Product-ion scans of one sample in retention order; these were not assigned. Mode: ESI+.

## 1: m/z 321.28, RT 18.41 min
M/Z: 123.147,149.068,151.106,191.143,195.191,209.262,219.182,237.225,263.291,265.259,275.216,285.202,303.224,304.227
I: 108,76,77,75,78,118,82,112,155,110,89,131,1000,76

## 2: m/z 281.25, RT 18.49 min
M/Z: 123.116,137.091,151.127,165.196,169.173,179.111,197.167,207.148,211.178,235.251,245.248,246.273,263.261,264.255
I: 82,90,119,116,92,94,112,172,78,366,236,92,1000,284

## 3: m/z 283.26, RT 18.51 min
M/Z: 95.121,109.105,111.083,137.138,149.188,151.158,163.168,165.132,177.174,227.136,237.221,241.295,247.252,265.273
I: 66,58,52,123,53,80,80,62,67,91,48,49,400,1000

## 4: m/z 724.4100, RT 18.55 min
M/Z: 406.287,436.658,573.554,633.345,637.446,638.470,661.361,666.524,688.749,689.674,694.163,706.475,707.592,715.853
I: 127,128,137,186,215,294,209,202,116,241,211,1000,614,356

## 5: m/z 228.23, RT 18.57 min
M/Z: 170.178,175.153,193.210,210.138,211.164
I: 32,319,971,176,1000

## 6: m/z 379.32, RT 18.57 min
M/Z: 109.101,123.117,135.117,137.133,149.060,149.133,151.148,163.148,233.226,257.154,343.224,343.300,361.310,379.319
I: 199,138,63,76,72,86,116,61,71,86,83,123,453,1000

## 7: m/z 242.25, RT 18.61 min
M/Z: 58.066,136.130,158.206,168.184,184.175,187.150,189.208,196.226,197.144,198.234,200.131,207.266,224.225,225.244
I: 59,57,63,65,63,74,261,122,44,45,271,541,1000,853

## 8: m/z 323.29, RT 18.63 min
M/Z: 109.097,123.116,151.143,165.151,179.160,191.223,239.215,253.216,265.250,267.283,277.204,287.268,305.278,323.289
I: 84,143,57,66,63,51,49,49,156,102,42,269,1000,58

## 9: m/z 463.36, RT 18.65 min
M/Z: 195.241,209.174,255.179,309.235,351.358,361.401,376.298,403.435,405.397,407.280,427.378,444.758,445.409,446.293
I: 76,94,306,54,140,52,349,114,183,171,156,99,1000,200

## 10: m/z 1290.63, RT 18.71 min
M/Z: 565.202,712.522,785.404,989.056,1027.620,1035.619,1077.835,1088.493,1103.045,1132.867,1167.073,1244.113,1248.053,1259.257
I: 397,262,695,304,494,280,1000,568,308,290,270,288,475,383

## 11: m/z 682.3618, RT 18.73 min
M/Z: 255.232,337.024,393.086,469.117,525.180,581.242,637.306
I: 1000,82,169,45,364,957,130

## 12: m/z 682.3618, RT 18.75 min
M/Z: 255.245,637.381,664.682,665.549,673.943
I: 153,1000,44,673,34

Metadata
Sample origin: Homo sapiens
Instrument: LTQ Orbitrap Velos
Preparation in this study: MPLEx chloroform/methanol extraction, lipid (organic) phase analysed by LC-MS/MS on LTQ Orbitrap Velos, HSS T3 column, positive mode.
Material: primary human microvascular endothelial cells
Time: 48 h
Extract: MPLEx chloroform phase (lipids)
Treatment: icMERS-CoV infection
Method: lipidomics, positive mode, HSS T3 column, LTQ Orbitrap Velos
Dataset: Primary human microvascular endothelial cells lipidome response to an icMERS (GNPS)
